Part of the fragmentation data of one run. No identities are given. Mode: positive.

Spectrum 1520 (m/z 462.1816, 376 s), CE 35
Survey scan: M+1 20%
148.1529	100

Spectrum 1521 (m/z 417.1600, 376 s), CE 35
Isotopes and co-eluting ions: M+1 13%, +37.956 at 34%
254.8794	100
399.0860	50
324.7505	35
354.1725	28
163.0285	25
381.1099	21
329.0982	17
326.9766	15
373.8152	15
384.2130	12
400.3388	11
145.1807	11
309.1145	11
357.0539	10
372.1824	10
254.2786	10
397.2803	10
165.0880	7

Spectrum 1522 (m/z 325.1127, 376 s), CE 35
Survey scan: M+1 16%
268.1823	100
288.9202	36
269.1779	18
270.9906	13
162.9966	9
288.3170	7
307.0574	7
258.9361	6
144.9828	5
253.0685	5

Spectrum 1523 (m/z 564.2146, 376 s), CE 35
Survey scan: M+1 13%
254.9398	100
416.9855	29
545.9318	10
369.1337	9
545.0527	7
416.2566	6
393.1888	6

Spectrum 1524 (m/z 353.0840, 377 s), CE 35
334.7962	100
337.0054	46
307.9835	39
344.0750	36
262.8681	26
261.3157	23
207.2136	19
201.0347	18
322.8738	15
317.3904	14
329.2982	14
249.1426	11
218.9754	11
275.8612	11
282.0462	7
138.8190	6
165.1863	6
293.0023	5

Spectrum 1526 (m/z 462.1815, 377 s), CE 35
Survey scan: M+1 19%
148.0730	100
192.9641	5

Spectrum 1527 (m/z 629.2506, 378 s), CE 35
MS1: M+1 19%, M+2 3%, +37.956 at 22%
314.8578	100
611.1758	70
287.1537	60
610.3932	53
455.1328	50
558.6970	46
466.9973	44
569.1956	41
593.1391	39
493.0461	30
368.9326	28
508.8812	27
297.1100	27
538.9005	24
478.9572	16
579.6437	16
328.1910	15
417.3110	15

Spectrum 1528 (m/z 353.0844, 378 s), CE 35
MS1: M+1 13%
308.0116	100
307.2764	46
263.0205	38
337.1182	33
191.1955	25
289.1304	24
335.4019	24
279.2446	20
293.1089	20
325.2104	18
109.0431	14
233.1089	14
243.1511	13
312.3490	12
311.2468	10
271.1817	8
129.1183	8
288.1991	7

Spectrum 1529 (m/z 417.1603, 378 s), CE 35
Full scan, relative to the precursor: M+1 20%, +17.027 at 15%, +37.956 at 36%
399.0405	100
370.9549	45
255.2202	36
327.1406	31
354.0308	29
408.8399	26
328.0269	22
380.8086	18
353.2519	11
325.0807	10
400.6848	9
329.0937	9
388.0712	9
382.2057	8
297.2245	7
229.1885	6
314.1601	6
271.0497	6

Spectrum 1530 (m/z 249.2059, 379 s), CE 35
172.9808	100
115.0111	37
117.0101	15
231.0564	13
101.0509	7
175.2186	6

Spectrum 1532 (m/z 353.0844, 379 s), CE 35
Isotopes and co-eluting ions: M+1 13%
311.2386	100
308.1594	98
307.0611	54
344.1438	44
335.4045	43
338.0422	36
309.1729	36
261.2855	35
334.7571	34
305.0461	25
191.1726	25
233.2537	21
248.9151	20
337.0893	20
220.1614	19
293.1656	18
263.0735	15
215.1568	11

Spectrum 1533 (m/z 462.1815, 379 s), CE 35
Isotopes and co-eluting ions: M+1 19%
148.1500	100
207.1016	5

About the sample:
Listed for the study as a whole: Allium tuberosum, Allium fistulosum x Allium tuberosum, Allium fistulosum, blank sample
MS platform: LTQ-FT (Thermo Fisher Scientific)
Run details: cultivar: Kinumidori; organism: Allium tuberosum; tissue: leaf
Dataset: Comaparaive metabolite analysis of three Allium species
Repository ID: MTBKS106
